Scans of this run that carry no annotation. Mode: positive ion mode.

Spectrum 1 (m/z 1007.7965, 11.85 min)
283.2646 1.00, 284.2675 0.17,
285.2734 0.02, 311.2960 0.94,
312.2998 0.15, 313.2971 0.01,
415.3421 0.02, 443.3751 0.01

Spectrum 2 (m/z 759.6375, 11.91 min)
95.0867 0.02, 171.1145 0.01,
184.0757 0.01, 195.1405 0.01,
232.1241 0.01, 255.2324 0.12,
256.2335 0.03, 283.2644 1.00,
284.2683 0.20, 285.2642 0.02,
311.2948 0.11, 415.3365 0.02,
445.7896 0.01, 696.5821 0.02

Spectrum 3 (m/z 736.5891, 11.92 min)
80.0517 0.26, 121.0997 0.06,
166.1316 0.06, 218.1872 0.06,
300.2673 0.11, 302.2477 0.09,
302.2842 0.64, 303.2919 0.10,
320.2994 0.26, 360.2803 0.14,
362.3087 0.24, 363.3207 0.09,
734.5828 0.26, 736.5895 1.00

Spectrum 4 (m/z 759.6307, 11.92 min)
97.1013 0.01, 99.0827 0.01,
183.1192 0.02, 184.0730 0.01,
211.1547 0.01, 255.2334 0.14,
256.2407 0.02, 283.2649 1.00,
284.2672 0.18, 285.2717 0.06,
311.2953 0.10, 312.2928 0.02,
755.5849 0.02, 756.6411 0.01

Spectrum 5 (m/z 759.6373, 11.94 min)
87.0458 0.02, 117.0905 0.02,
184.0773 0.02, 255.2299 0.13,
256.2376 0.05, 283.2130 0.02,
283.2637 1.00, 284.2662 0.20,
285.2676 0.02, 311.2983 0.11,
312.2990 0.02, 696.5891 0.01,
757.5075 0.02, 757.5681 0.01

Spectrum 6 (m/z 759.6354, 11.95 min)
159.1370 0.01, 184.0744 0.03,
227.2044 0.01, 229.1685 0.01,
255.2336 0.15, 256.2373 0.01,
283.2638 1.00, 284.2695 0.19,
285.2711 0.02, 311.2960 0.10,
312.2959 0.03, 755.5888 0.02,
756.5927 0.01, 756.6245 0.01

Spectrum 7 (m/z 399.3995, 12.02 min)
83.0876 0.18, 85.1042 0.37,
95.0499 0.18, 121.1031 0.33,
125.1368 0.18, 135.1152 0.19,
149.1385 0.24, 163.1473 0.31,
164.1499 0.24, 303.2976 0.23,
311.3143 0.18, 379.3240 0.19,
397.3783 0.19, 399.3950 1.00

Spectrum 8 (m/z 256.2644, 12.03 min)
88.0775 0.14, 101.0669 0.09,
144.1334 0.07, 226.8984 0.07,
254.2549 0.09, 256.2632 1.00

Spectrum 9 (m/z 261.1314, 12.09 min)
94.0683 0.12, 204.1807 0.09,
236.8734 0.12, 257.1083 0.12,
261.1316 1.00

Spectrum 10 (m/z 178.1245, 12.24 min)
91.0556 0.09, 119.0489 0.18,
155.9766 0.18, 178.1235 1.00

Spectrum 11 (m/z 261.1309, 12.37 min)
81.0344 0.09, 93.0711 0.06,
123.1161 0.06, 134.0637 0.07,
160.1383 0.10, 185.9477 0.09,
201.9665 0.09, 206.0808 0.06,
233.9026 0.07, 241.8824 0.04,
259.0241 0.04, 259.1507 0.08,
261.1328 1.00

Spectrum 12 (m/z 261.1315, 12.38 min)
96.0830 0.06, 121.1014 0.10,
130.0868 0.09, 196.0997 0.07,
211.9363 0.08, 236.8715 0.09,
251.2232 0.11, 259.1119 0.17,
261.1331 1.00

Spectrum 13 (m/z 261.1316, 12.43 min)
86.0616 0.07, 139.9895 0.08,
175.0766 0.07, 200.1247 0.06,
229.8703 0.06, 230.1874 0.04,
230.2898 0.03, 231.8958 0.08,
241.9262 0.07, 259.1230 0.09,
261.1304 1.00

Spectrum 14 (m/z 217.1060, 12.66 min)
96.9989 0.13, 147.9959 0.13,
155.0857 0.13, 169.9414 0.06,
188.9318 0.05, 197.0113 0.11,
198.1859 0.13, 217.1066 1.00

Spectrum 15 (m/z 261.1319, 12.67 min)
150.9824 0.04, 164.9811 0.10,
170.0620 0.13, 190.8749 0.12,
192.8949 0.12, 226.8974 0.08,
227.8797 0.04, 232.8991 0.12,
237.9715 0.09, 250.9116 0.12,
261.1332 1.00

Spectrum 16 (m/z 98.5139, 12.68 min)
86.0066 0.12, 87.0061 0.39,
89.9636 0.10, 90.9503 0.10,
96.0110 1.00

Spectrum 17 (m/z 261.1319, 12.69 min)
84.0801 0.12, 132.0461 0.11,
208.8744 0.04, 211.8766 0.06,
214.8701 0.10, 226.8886 0.08,
231.9051 0.10, 236.8832 0.05,
237.8026 0.17, 244.1735 0.05,
249.9092 0.06, 261.1338 1.00

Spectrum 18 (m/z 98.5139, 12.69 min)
87.0062 1.00, 95.0131 0.21,
96.0122 0.78, 96.0382 0.05

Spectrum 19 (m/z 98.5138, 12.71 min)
78.9961 0.12, 86.0090 0.26,
87.0059 0.77, 88.9534 0.15,
90.9481 0.14, 95.0137 0.26,
96.0111 1.00

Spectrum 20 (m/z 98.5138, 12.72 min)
86.0085 0.11, 87.0074 0.39,
96.0118 1.00, 97.0098 0.11

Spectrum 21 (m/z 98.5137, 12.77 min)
74.9982 0.17, 87.0055 1.00,
88.0039 0.18, 95.0142 0.21,
96.0111 0.74, 96.9898 0.17,
97.0119 0.62

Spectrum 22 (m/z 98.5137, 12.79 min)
77.9965 0.07, 86.0083 0.06,
87.0063 0.28, 88.0088 0.07,
95.0137 0.20, 96.0116 1.00,
97.0125 0.19

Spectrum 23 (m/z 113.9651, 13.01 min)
90.9492 1.00, 92.1174 0.04,
100.9438 0.05, 108.0130 0.08,
108.9632 0.09, 113.9653 0.58

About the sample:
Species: Homo sapiens
Instrument: maXis
Sample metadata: material: feces (swab extract); extract: 90% ethanol-water
Title: AMG Veg 500 09222016
